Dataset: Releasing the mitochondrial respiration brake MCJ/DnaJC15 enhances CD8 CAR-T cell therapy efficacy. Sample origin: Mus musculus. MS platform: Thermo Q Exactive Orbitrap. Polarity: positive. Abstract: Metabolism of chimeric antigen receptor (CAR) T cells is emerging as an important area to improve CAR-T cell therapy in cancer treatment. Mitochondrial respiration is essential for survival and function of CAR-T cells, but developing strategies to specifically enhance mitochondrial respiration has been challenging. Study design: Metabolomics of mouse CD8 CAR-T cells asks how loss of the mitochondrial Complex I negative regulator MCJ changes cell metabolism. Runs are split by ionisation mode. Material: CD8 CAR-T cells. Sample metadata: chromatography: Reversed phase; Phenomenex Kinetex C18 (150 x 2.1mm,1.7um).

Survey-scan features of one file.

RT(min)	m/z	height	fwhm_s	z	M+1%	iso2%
2.40	588.414	4.9e4	3	2	58	-
2.41	568.388	9.6e4	2	2	58	-
2.41	202.078	1.0e6	9	-	-	-
2.41	361.235	3.8e5	2	1	21	-
2.41	489.340	2.5e5	2	1	29	-
2.41	384.311	2.4e5	2	1	23	-
2.41	533.366	2.2e5	3	1	26	-
2.42	83.060	4.6e5	1	-	-	-
2.42	445.314	3.7e5	2	1	24	-
2.42	99.055	2.8e5	1	-	-	-
2.42	282.279	1.6e5	5	1	19	-
2.42	544.388	1.1e5	3	2	55	-
2.42	546.375	9.7e4	2	2	59	-
2.42	566.401	8.1e4	2	2	60	-
2.42	298.238	6.8e4	2	-	-	-
2.42	758.606	5.4e4	17	1	48	-
2.42	396.332	7.0e5	2	1	23	-
2.42	84.286	4.9e5	15	-	-	-
2.42	522.374	1.4e5	3	2	70	-
2.42	424.363	1.2e5	2	-	-	-
2.42	468.390	1.2e5	2	1	37	-
2.42	524.361	1.1e5	2	2	68	-
2.42	512.416	1.0e5	2	1	28	-
2.42	502.293	6.8e4	11	-	-	-
2.42	379.306	5.6e4	2	-	-	-
2.42	502.839	5.0e4	3	2	53	-
2.43	149.023	7.4e5	2	1	9	-
2.43	401.288	3.7e5	2	1	21	-
2.43	502.348	1.3e5	3	2	59	-
2.43	380.337	1.2e5	3	1	23	-
2.43	169.145	6.4e4	1	-	-	-
2.43	524.852	6.1e4	2	2	48	-
2.43	208.069	5.2e4	2	-	-	-
2.43	357.261	2.3e5	3	1	19	-
2.43	205.086	2.3e5	2	1	14	-
2.43	500.361	1.6e5	3	2	68	-
2.43	480.826	7.2e4	3	2	73	-
2.43	179.093	6.0e4	2	-	-	-
2.43	165.113	4.7e4	2	-	-	-
2.43	352.306	4.2e5	2	1	20	-
2.43	313.235	3.8e5	2	1	19	-
2.43	478.348	2.8e5	2	2	43	-
2.43	335.279	1.7e5	3	-	-	-
2.43	480.335	1.2e5	3	2	54	-
2.43	482.813	5.2e4	2	2	59	-
2.43	746.527	4.5e4	2	-	-	-
2.43	460.800	4.5e4	2	-	-	-
2.44	83.061	7.5e5	1	-	-	-
2.44	113.071	7.3e5	1	-	-	-
2.44	99.056	7.2e5	1	-	-	-
2.44	124.087	6.5e5	3	-	-	-
2.44	308.280	4.2e5	2	1	16	-
2.44	291.253	2.8e5	2	1	19	-
2.44	336.311	2.1e5	2	1	18	-
2.44	111.092	2.0e5	2	-	-	-
2.44	702.501	7.6e4	2	1	42	-
2.44	151.098	4.9e4	2	-	-	-
2.44	456.335	2.6e5	2	2	54	-
2.44	658.474	8.8e4	3	-	-	-
2.44	458.322	7.7e4	3	2	69	-
2.44	390.239	7.2e4	2	-	-	-
2.45	458.813	1.0e5	2	-	-	-
2.45	269.209	7.3e4	2	-	-	-
2.45	232.657	7.1e4	5	-	-	-
2.45	464.306	2.1e5	5	1	39	-
2.45	436.799	1.1e5	3	2	48	-
2.45	90.008	5.0e4	4	-	-	-
2.46	89.507	1.0e6	3	-	-	-
2.46	102.128	4.4e5	17	-	-	-
2.46	434.322	1.8e5	3	2	54	-
2.46	614.448	1.4e5	2	1	35	-
2.46	325.228	6.8e5	2	1	22	-
2.46	183.631	4.7e4	2	-	-	-
2.46	459.314	4.5e4	2	-	-	-
2.47	570.421	1.7e5	2	1	37	-
2.47	526.395	1.7e5	2	1	31	-
2.47	762.559	1.2e5	2	1	38	-
2.47	426.358	1.2e5	5	1	32	-
2.47	766.534	1.1e5	3	-	-	-
2.47	602.412	6.7e4	2	2	68	-
2.47	414.786	5.5e4	2	2	62	-
2.47	810.558	4.4e4	3	-	-	-
2.47	580.398	1.0e5	2	2	65	-
2.47	487.324	5.2e4	2	-	-	-
2.47	474.427	4.8e4	13	-	-	-
2.48	332.331	6.2e5	5	1	22	-
2.48	678.479	1.5e5	2	1	40	-
2.48	722.505	1.1e5	3	1	38	-
2.48	718.532	1.7e5	2	1	47	-
2.48	558.385	1.6e5	2	2	59	-
2.48	538.850	1.0e5	2	-	-	-
2.48	482.369	8.3e4	2	1	34	-
2.48	560.863	6.1e4	3	2	56	-
2.48	438.343	4.8e4	2	-	-	-
2.48	582.876	4.5e4	2	2	59	-
2.49	99.055	3.9e5	1	-	-	-
2.49	674.505	2.3e5	2	1	37	-
2.49	536.372	2.2e5	2	2	58	-
2.49	634.453	1.7e5	2	-	-	-
2.49	113.108	1.0e5	1	-	-	-
2.49	639.448	8.1e4	2	2	61	-
2.49	83.061	3.9e5	1	-	-	-
2.49	111.092	1.1e5	2	-	-	-
2.49	101.071	7.7e4	2	-	-	-
2.49	153.114	5.1e4	2	-	-	-
2.50	425.215	3.8e5	3	1	22	-
2.50	630.479	3.1e5	2	1	33	-
2.50	514.359	3.1e5	3	2	54	-
2.50	448.291	1.7e5	3	1	28	-
2.50	516.836	1.4e5	2	2	66	-
2.50	617.435	9.1e4	3	2	81	-
2.50	595.381	6.4e4	4	-	-	-
2.50	539.351	5.3e4	3	-	-	-
2.50	635.435	4.6e4	2	-	-	-
2.50	202.078	9.5e5	1	-	-	-
2.50	492.346	4.2e5	3	2	50	-
2.50	586.453	3.9e5	3	1	34	6
2.50	590.427	2.3e5	2	1	35	-
2.50	494.823	1.6e5	3	1	25	-
2.50	158.096	8.9e4	105	-	-	-
2.50	635.456	7.0e4	3	-	-	-
2.50	734.509	6.8e4	4	2	64	-
2.50	237.717	5.3e4	12	-	-	-
2.50	510.358	4.6e4	4	-	-	-
2.51	712.495	8.4e4	5	-	-	-
2.51	591.409	4.8e4	3	-	-	-
2.51	546.400	2.4e5	3	-	-	-
2.51	595.422	1.4e5	2	2	81	-
2.51	551.356	5.5e4	2	-	-	-
2.51	597.899	4.7e4	2	-	-	-
2.52	470.332	3.4e5	3	2	59	-
2.52	573.409	2.3e5	3	2	57	-
2.52	690.482	9.6e4	4	2	102	-
2.52	575.886	8.0e4	2	2	68	-
2.52	495.325	7.6e4	3	-	-	-
2.52	202.078	9.6e5	1	-	-	-
2.52	542.427	4.3e5	2	1	28	-
2.52	502.374	2.8e5	2	1	29	-
2.52	472.810	2.0e5	3	2	49	-
2.52	450.797	2.0e5	2	2	43	-
2.52	463.303	1.5e5	3	-	-	-
2.52	507.330	1.0e5	3	1	35	-
2.52	878.605	7.2e4	2	1	46	-
2.52	712.997	6.2e4	6	2	57	-
2.52	453.275	4.7e4	2	-	-	-
2.52	498.400	5.2e5	2	1	26	-
2.52	551.395	4.2e5	2	2	59	-
2.52	458.348	2.9e5	3	1	23	-
2.52	286.310	2.7e5	6	1	18	-
2.52	448.319	1.4e5	2	2	49	-
2.52	414.321	1.0e5	3	-	-	-
2.52	502.317	8.7e4	2	-	-	-
2.52	503.356	8.2e4	2	-	-	-
2.52	547.382	7.4e4	2	-	-	-
2.52	547.404	7.2e4	3	-	-	-
2.52	486.379	6.1e4	3	-	-	-
2.52	669.472	5.7e4	3	-	-	-
2.53	834.579	1.2e5	2	1	45	-
2.53	553.873	1.0e5	2	2	72	-
2.53	419.277	8.0e4	2	-	-	-
2.53	442.353	4.9e4	2	-	-	-
2.53	111.522	4.4e4	5	-	-	-
2.53	144.982	1.1e6	19	-	-	-
2.53	454.374	3.6e5	2	1	27	-
2.53	790.554	1.7e5	3	1	51	-
2.53	530.348	1.3e5	2	-	-	-
2.54	529.382	5.0e5	2	2	57	-
2.54	746.527	2.5e5	3	1	39	-
2.54	646.456	1.7e5	5	2	76	-
2.54	531.860	1.6e5	3	2	56	-
2.54	459.329	1.2e5	2	1	22	-
2.54	670.946	5.7e4	3	-	-	-
2.54	543.398	4.9e4	2	-	-	-
2.54	509.847	2.8e5	2	2	52	-
2.54	410.348	2.5e5	3	1	26	-
2.54	415.303	1.5e5	3	1	27	-
2.54	668.469	1.4e5	4	2	68	-
2.54	751.482	7.0e4	2	1	43	-
2.55	507.369	8.0e5	2	2	52	-
2.55	702.500	3.3e5	3	1	38	9
2.55	430.380	1.7e5	7	-	-	-
2.55	371.277	1.4e5	3	-	-	-
2.55	372.347	8.2e4	5	-	-	-
2.55	349.295	7.9e4	3	-	-	-
2.55	394.353	7.7e4	3	-	-	-
2.55	707.456	7.1e4	3	-	-	-
2.55	626.920	6.6e4	4	-	-	-
2.55	521.385	5.9e4	2	2	64	-
2.55	336.311	4.6e4	4	-	-	-
2.55	113.071	1.1e6	1	-	-	-
2.55	485.356	9.5e5	3	2	57	-
2.55	99.055	8.4e5	2	-	-	-
2.55	658.474	4.0e5	2	1	37	-
2.55	487.834	3.5e5	2	2	46	-
2.55	624.443	2.3e5	5	2	61	-
2.55	113.107	2.2e5	1	-	-	-
2.55	366.321	1.9e5	2	1	21	-
2.55	602.931	1.9e5	5	2	40	-
2.55	72.081	9.3e4	4	-	-	-
2.55	663.429	8.9e4	3	1	39	-
2.55	499.372	7.0e4	2	2	67	-
2.55	648.933	6.4e4	4	2	73	-
2.55	758.533	5.5e4	7	-	-	-
2.55	671.448	4.6e4	4	-	-	-
2.55	795.508	4.5e4	2	-	-	-
2.56	160.446	6.8e5	2	3	20	-
2.56	327.251	1.9e5	3	1	19	-
2.56	90.008	5.1e4	4	-	-	-
2.56	111.522	5.0e4	4	-	-	-
2.56	173.788	5.5e5	5	3	33	-
2.56	570.421	5.4e5	2	1	29	-
2.56	614.448	4.9e5	3	1	31	-
2.56	580.416	3.1e5	5	2	73	-
2.56	322.295	1.5e5	3	-	-	-
2.56	350.327	1.4e5	2	1	19	-
2.56	305.269	1.3e5	3	-	-	-
2.56	619.403	1.0e5	2	-	-	-
2.56	468.298	5.8e4	3	2	56	-
2.56	187.463	5.8e4	5	-	-	-
2.56	496.409	5.3e4	10	-	-	-
2.56	627.422	5.1e4	6	-	-	-
2.56	465.821	4.8e5	3	2	54	-
2.56	526.395	4.3e5	3	1	29	-
2.56	602.430	2.8e5	4	-	-	-
2.56	531.351	1.2e5	3	-	-	-
2.56	604.907	1.0e5	4	2	50	-
2.56	260.679	6.8e4	3	-	-	-
2.56	647.459	6.4e4	4	-	-	-
2.57	558.403	3.9e5	5	2	54	-
2.57	482.369	3.1e5	3	1	27	-
2.57	438.343	1.9e5	3	-	-	-
2.57	443.298	1.1e5	3	-	-	-
2.57	575.377	9.4e4	3	1	37	-
2.57	908.652	7.1e4	2	1	62	-
2.57	119.581	6.2e4	5	-	-	-
2.57	394.316	5.7e4	2	-	-	-
2.57	454.830	5.0e4	2	2	69	-
2.57	174.456	4.7e4	5	-	-	-
2.57	89.507	1.0e6	9	-	-	-
2.57	441.330	1.0e6	2	2	44	-
2.57	864.626	1.9e5	2	1	45	15
2.57	487.324	1.3e5	3	-	-	-
2.57	446.285	8.3e4	3	2	66	-
2.57	399.272	7.1e4	3	-	-	-
2.57	477.359	6.8e4	2	2	61	-
2.57	241.170	5.9e4	4	-	-	-
2.57	225.145	4.7e4	5	-	-	-
2.57	836.541	4.6e4	21	-	-	-
2.58	83.061	9.6e5	1	-	-	-
2.58	270.279	8.7e5	2	1	21	-
2.58	443.807	6.1e5	2	2	49	-
2.58	99.055	5.8e5	2	-	-	-
2.58	113.071	5.2e5	1	-	-	-
2.58	111.092	2.6e5	2	-	-	-
2.58	163.098	2.0e5	2	-	-	-
2.58	153.113	1.9e5	1	-	-	-
2.58	260.178	1.7e5	5	-	-	-
2.58	165.114	1.1e5	1	-	-	-
2.58	155.129	9.6e4	2	-	-	-
2.58	179.093	9.3e4	1	-	-	-
2.58	167.129	8.9e4	1	-	-	-
2.58	82.048	8.8e4	12	-	-	-
2.58	74.060	8.6e4	4	-	-	-
2.58	95.061	8.6e4	4	-	-	-
2.58	151.098	8.1e4	2	-	-	-
2.58	161.082	7.6e4	2	-	-	-
2.58	132.077	7.1e4	19	-	-	-
2.58	169.145	6.2e4	2	-	-	-
2.58	477.314	6.2e4	4	-	-	-
2.58	466.374	5.9e4	2	-	-	-
2.58	75.100	5.2e4	8	-	-	-
2.58	239.160	4.8e4	4	-	-	-
2.58	283.224	4.8e4	2	-	-	-
2.58	154.134	4.7e4	2	-	-	-
2.58	510.400	4.3e4	2	-	-	-
2.58	820.600	4.2e5	2	-	-	-
2.58	225.649	3.5e5	4	2	38	-
2.58	174.122	2.1e5	2	-	-	-
2.58	424.272	1.3e5	2	2	26	-
2.58	582.894	1.0e5	4	2	56	-
2.58	419.317	8.3e4	2	-	-	-
2.58	432.816	6.8e4	2	2	60	-
2.58	825.555	6.8e4	2	-	-	-
2.58	125.071	6.3e4	6	-	-	-
2.58	109.076	5.1e4	2	-	-	-
2.59	421.794	3.8e5	3	2	47	-
2.59	560.881	1.2e5	6	2	64	-
2.59	211.633	7.4e4	4	-	-	-
2.59	439.346	4.5e4	2	-	-	-
2.59	228.232	4.5e4	4	-	-	-
2.59	217.633	5.7e4	4	-	-	-
2.59	793.054	5.4e4	14	-	-	-
2.60	776.574	8.2e5	2	1	44	13
2.60	514.377	5.6e5	5	2	48	-
2.60	536.390	4.3e5	6	2	53	-
2.60	821.604	1.8e5	3	1	35	-
2.60	516.855	1.8e5	7	2	56	-
2.60	781.529	1.4e5	2	1	30	-
2.60	538.868	1.2e5	6	2	82	-
2.60	581.419	8.6e4	6	-	-	-
2.60	410.803	4.7e4	2	-	-	-
2.60	761.221	4.5e4	19	-	-	-
2.60	506.379	5.8e4	3	-	-	-
2.61	470.351	5.2e5	6	1	22	-
2.61	737.503	2.3e5	2	1	37	-
2.61	90.008	5.1e4	4	-	-	-
2.61	492.364	5.1e5	6	2	54	-
2.61	693.476	3.3e5	3	1	40	-
2.61	472.828	2.0e5	9	2	53	-
2.61	494.842	1.8e5	7	2	57	-
2.61	734.554	1.1e5	2	-	-	-
2.61	76.503	1.1e5	3	-	-	-
2.61	716.553	7.6e4	2	-	-	-
2.61	497.319	4.3e4	2	-	-	-
2.62	759.223	1.1e5	65	-	-	-
2.63	649.450	4.8e5	3	1	33	8
2.63	326.378	4.6e5	5	1	26	-
2.63	470.852	2.7e5	8	-	-	-
2.63	71.611	1.7e5	3	-	-	-
2.63	71.722	5.1e4	2	-	-	-
2.64	83.061	8.5e5	1	-	-	-
2.64	113.071	7.5e5	1	-	-	-
2.64	99.056	4.2e5	1	-	-	-
2.64	450.815	2.4e5	5	2	41	-
2.64	66.719	2.2e5	3	-	-	-
2.64	628.500	1.5e5	3	-	-	-
2.64	428.802	9.9e4	9	2	63	-
2.64	672.526	9.9e4	2	1	41	-
2.64	760.220	8.4e4	61	-	-	-
2.64	111.092	6.8e4	1	-	-	-
2.64	66.831	6.7e4	2	-	-	-
2.64	878.641	6.1e4	5	1	63	-
2.64	512.283	4.6e4	5	-	-	-
2.64	407.324	4.4e4	3	-	-	-
2.64	416.374	7.7e5	6	1	26	4
2.64	605.424	7.2e5	2	1	28	6
2.64	448.337	3.8e5	7	2	52	-
2.64	834.618	1.1e5	5	1	48	-
2.64	792.553	7.6e4	21	-	-	-
2.64	758.615	6.3e4	7	-	-	-
2.64	621.398	5.0e4	2	-	-	-
2.65	146.980	5.4e5	51	-	-	-
2.65	584.474	2.1e5	3	1	35	-
2.65	67.042	1.1e5	59	-	-	-
2.65	539.415	5.1e4	2	-	-	-
2.65	577.372	4.9e4	2	-	-	-
2.65	202.078	1.0e6	10	-	-	-
2.65	561.398	7.2e5	3	1	31	8
2.65	629.503	5.4e4	2	-	-	-
2.66	371.363	5.3e4	8	-	-	-
2.66	338.342	9.6e5	7	-	-	-
2.66	517.371	8.6e5	3	1	25	4
2.66	540.447	2.5e5	3	1	31	-
2.66	430.353	1.4e5	2	1	26	-
2.66	402.322	1.4e5	2	1	25	-
2.66	790.591	1.2e5	3	1	34	-
2.66	751.519	5.6e4	5	-	-	-
2.66	495.390	5.4e4	2	-	-	-
2.66	806.061	4.7e4	24	-	-	-
2.67	496.421	3.9e5	3	1	28	-
2.67	407.277	1.8e5	2	1	20	-
2.67	451.363	9.8e4	3	-	-	-
2.67	757.055	7.6e4	6	-	-	-
2.67	707.492	7.5e4	6	-	-	-
2.67	151.097	5.2e4	3	-	-	-
2.68	452.395	4.2e5	3	1	26	-
2.68	407.337	1.3e5	3	-	-	-
2.68	470.396	1.3e5	3	-	-	-
2.69	385.293	9.3e5	3	1	21	-
2.69	102.128	5.3e5	13	-	-	-
2.69	408.368	4.5e5	5	1	27	-
2.69	363.311	4.0e5	3	1	21	-
2.69	339.345	2.1e5	7	-	-	-
2.69	758.222	1.6e5	66	-	-	-
2.69	796.076	5.1e4	23	1	41	-
2.69	311.256	4.7e4	5	-	-	-
2.69	481.398	5.0e4	7	-	-	-
2.69	650.439	4.3e4	12	-	-	-
2.70	336.311	4.4e5	3	-	-	-
2.70	320.288	4.8e4	3	-	-	-
2.70	83.061	6.3e5	1	-	-	-
2.70	113.071	4.9e5	1	-	-	-
2.70	99.055	4.6e5	2	-	-	-
2.70	341.266	4.2e5	3	1	23	-
2.70	124.087	3.3e5	2	-	-	-
2.70	202.078	1.0e6	4	-	-	-
2.70	559.392	5.3e4	2	-	-	-
2.71	364.342	2.5e5	5	1	25	-
2.71	319.284	2.3e5	3	-	-	-
2.71	337.314	7.6e4	3	-	-	-
2.71	529.706	6.1e4	2	-	-	-
2.71	515.031	4.5e4	2	3	89	-
2.72	569.450	5.0e4	11	-	-	-
2.73	285.335	5.5e4	9	-	-	-
2.73	171.186	4.6e4	26	-	-	-
2.73	99.055	1.0e6	1	-	-	-
2.73	83.061	8.9e5	1	-	-	-
2.73	113.071	8.7e5	1	-	-	-
2.73	124.087	7.8e5	1	-	-	-
2.73	111.092	2.4e5	3	-	-	-
